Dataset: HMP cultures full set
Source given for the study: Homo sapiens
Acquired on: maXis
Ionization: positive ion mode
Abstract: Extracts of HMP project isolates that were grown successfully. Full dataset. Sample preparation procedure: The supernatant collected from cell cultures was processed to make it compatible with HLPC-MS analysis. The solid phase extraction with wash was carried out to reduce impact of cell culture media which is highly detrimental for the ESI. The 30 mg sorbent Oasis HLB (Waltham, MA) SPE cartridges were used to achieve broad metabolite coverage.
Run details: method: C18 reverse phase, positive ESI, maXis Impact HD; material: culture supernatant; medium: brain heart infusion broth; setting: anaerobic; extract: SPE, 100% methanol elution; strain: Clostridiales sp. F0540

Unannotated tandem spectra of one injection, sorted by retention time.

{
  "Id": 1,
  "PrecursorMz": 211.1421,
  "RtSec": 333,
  "peaks": [[211.1425, 100], [110.0504, 11], [194.1211, 9], [114.0871, 8], [142.0171, 8], [84.0526, 7], [155.1502, 7], [98.0577, 6], [129.9875, 6], [185.1619, 6], [143.9924, 6], [154.0695, 6], [183.1457, 6], [99.9796, 5], [138.1222, 5], [166.1085, 5]]
}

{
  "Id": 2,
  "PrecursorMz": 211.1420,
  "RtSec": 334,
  "peaks": [[211.1417, 100], [98.0615, 14], [155.0724, 14], [114.0890, 13], [168.0944, 13], [171.9007, 13], [154.0751, 12], [184.1490, 12], [130.9996, 11], [83.9770, 9], [168.1359, 9], [170.1873, 9], [196.0380, 9], [110.0010, 8], [151.0558, 8], [86.0934, 5]]
}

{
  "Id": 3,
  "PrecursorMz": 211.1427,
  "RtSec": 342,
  "peaks": [[211.1409, 100], [152.0617, 12], [98.0604, 12], [84.0837, 10], [125.9840, 10], [168.1303, 10], [140.1034, 9], [190.1019, 9], [167.1189, 8], [185.0705, 8], [154.0727, 8], [150.0577, 7], [187.0345, 7], [131.0875, 7], [206.0417, 6], [199.0092, 5], [112.9661, 5]]
}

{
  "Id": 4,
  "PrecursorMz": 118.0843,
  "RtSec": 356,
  "peaks": [[118.0848, 100], [108.5125, 11], [104.9453, 10]]
}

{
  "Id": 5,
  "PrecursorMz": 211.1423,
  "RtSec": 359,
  "peaks": [[211.1411, 100], [86.0967, 23], [167.1483, 7], [98.0602, 7], [114.0773, 5]]
}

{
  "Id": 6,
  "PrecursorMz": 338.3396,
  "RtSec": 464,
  "peaks": [[338.3373, 100], [97.0634, 22], [125.1315, 20], [111.1154, 19], [303.2984, 19], [255.1354, 16], [149.1306, 15], [204.9888, 15], [243.9248, 15], [310.8450, 14], [97.0991, 14], [121.0972, 13], [277.1788, 13], [153.1286, 12], [321.3073, 12], [107.0858, 12], [291.1613, 12], [95.0824, 11], [184.1656, 11], [249.1065, 10], [152.1423, 10], [251.2566, 10], [261.2585, 10], [156.1332, 9], [201.0562, 9], [168.1348, 8], [254.2498, 8], [279.1174, 8], [123.0825, 8], [100.0734, 8], [321.2697, 8], [83.0777, 6], [200.8488, 6]]
}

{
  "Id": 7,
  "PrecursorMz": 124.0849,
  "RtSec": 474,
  "peaks": [[124.0846, 100], [83.0577, 7]]
}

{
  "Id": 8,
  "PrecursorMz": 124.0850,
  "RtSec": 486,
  "peaks": [[124.0846, 100], [83.0572, 2]]
}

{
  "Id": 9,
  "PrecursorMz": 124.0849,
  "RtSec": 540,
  "peaks": [[124.0844, 100], [83.0596, 3], [108.0488, 2], [107.0609, 1]]
}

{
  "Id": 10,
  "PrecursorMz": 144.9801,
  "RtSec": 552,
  "peaks": [[121.9633, 100], [131.9595, 39], [123.9629, 34], [144.9799, 22], [135.9694, 9], [133.9570, 6]]
}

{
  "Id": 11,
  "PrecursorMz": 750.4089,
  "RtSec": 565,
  "peaks": [[709.3806, 100], [710.3834, 39], [711.3789, 36], [712.3835, 15], [693.3441, 15], [219.0923, 11], [331.1420, 7], [471.1556, 6], [694.3508, 5], [647.4614, 5], [695.3466, 5]]
}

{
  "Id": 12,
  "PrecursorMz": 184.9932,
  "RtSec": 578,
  "peaks": [[161.9757, 100], [114.9594, 69], [117.9850, 62], [141.0014, 57], [145.9642, 52], [143.9681, 51], [166.1131, 45], [165.1168, 44], [116.9679, 35], [115.9688, 34], [148.9558, 32], [179.1357, 27]]
}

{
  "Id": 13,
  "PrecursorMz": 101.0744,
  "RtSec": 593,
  "peaks": [[101.0756, 100]]
}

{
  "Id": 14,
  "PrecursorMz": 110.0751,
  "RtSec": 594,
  "peaks": [[110.0746, 100], [88.0052, 17], [95.9916, 11], [93.0462, 6], [95.0604, 5]]
}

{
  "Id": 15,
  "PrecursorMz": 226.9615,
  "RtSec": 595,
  "peaks": [[90.9805, 100], [167.1910, 16], [203.1487, 12], [83.0899, 11], [97.1047, 11], [86.0921, 11], [187.9961, 10], [204.0975, 10], [158.9670, 9], [186.1077, 9], [225.1128, 9], [115.9725, 9], [161.9790, 9], [184.2150, 8], [145.9620, 8], [199.0753, 8], [157.0896, 8], [150.9613, 7], [182.8976, 7], [188.1186, 7], [189.1150, 7], [132.9744, 6], [170.1003, 6], [200.9781, 6], [213.1152, 6], [146.0682, 6], [143.9658, 5]]
}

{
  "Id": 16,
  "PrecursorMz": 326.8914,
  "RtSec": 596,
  "peaks": [[90.9793, 100], [158.9723, 16], [325.3444, 15], [107.9695, 10], [283.3257, 8], [308.2691, 8], [151.1480, 8], [272.2783, 7], [243.8941, 7], [297.1841, 6], [324.3444, 6], [285.1296, 6], [136.1167, 6], [309.2780, 6], [325.2458, 6], [202.1282, 5], [284.8290, 5], [165.1142, 5], [325.1747, 5], [127.8461, 4], [129.1063, 4], [261.9069, 4]]
}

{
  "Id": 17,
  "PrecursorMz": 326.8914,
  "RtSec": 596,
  "peaks": [[90.9796, 100], [325.3485, 19], [184.1393, 10], [186.1121, 9], [199.1624, 9], [220.8815, 9], [124.0789, 9], [137.0622, 8], [325.2233, 8], [147.0849, 7], [183.1559, 7], [158.9678, 6], [263.1130, 6], [267.1297, 6]]
}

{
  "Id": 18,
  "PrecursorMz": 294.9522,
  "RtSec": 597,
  "peaks": [[90.9792, 100], [158.9696, 63], [111.1219, 20], [226.9638, 18], [293.1541, 18], [139.1545, 14], [237.1534, 13], [254.2968, 12], [139.1169, 10], [128.1507, 9], [151.1482, 9], [186.1244, 9], [224.1104, 9], [83.0895, 8], [114.1364, 8], [125.1371, 8], [153.1765, 8], [154.1703, 8], [97.1052, 7], [111.0903, 6], [184.9043, 6], [95.0882, 6], [254.9745, 5], [210.0737, 5], [237.2268, 4]]
}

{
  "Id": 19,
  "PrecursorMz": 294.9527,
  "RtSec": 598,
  "peaks": [[90.9805, 100], [158.9691, 56], [226.9628, 23], [158.9917, 20], [111.1175, 16], [125.1375, 13], [219.2194, 12], [156.1864, 10], [172.0927, 9], [254.2808, 9], [159.1000, 8], [124.0919, 8], [251.1232, 8], [293.1950, 8], [83.0878, 7], [85.1100, 7], [182.9015, 7], [254.3083, 7], [293.1748, 7], [237.2864, 7], [211.9638, 6], [84.0475, 6], [194.0874, 5], [237.2323, 5], [181.0526, 5]]
}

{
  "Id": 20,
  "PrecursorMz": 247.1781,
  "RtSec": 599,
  "peaks": [[124.0919, 100], [80.9530, 22], [148.0926, 13], [247.1790, 12], [95.0884, 10], [197.1352, 9], [207.1423, 9], [125.0925, 8], [164.0588, 8], [165.1230, 6], [231.1046, 5], [160.9193, 5], [165.0937, 5], [189.1097, 5]]
}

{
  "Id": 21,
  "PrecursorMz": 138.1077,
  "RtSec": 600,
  "peaks": [[138.1085, 100], [81.0599, 4], [123.0815, 4], [96.0722, 3], [81.0470, 3], [123.0954, 3], [80.0480, 2]]
}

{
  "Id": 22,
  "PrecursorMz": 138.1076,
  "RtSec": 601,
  "peaks": [[138.1061, 100], [97.0788, 20], [121.0795, 9], [98.0610, 8], [98.0762, 7]]
}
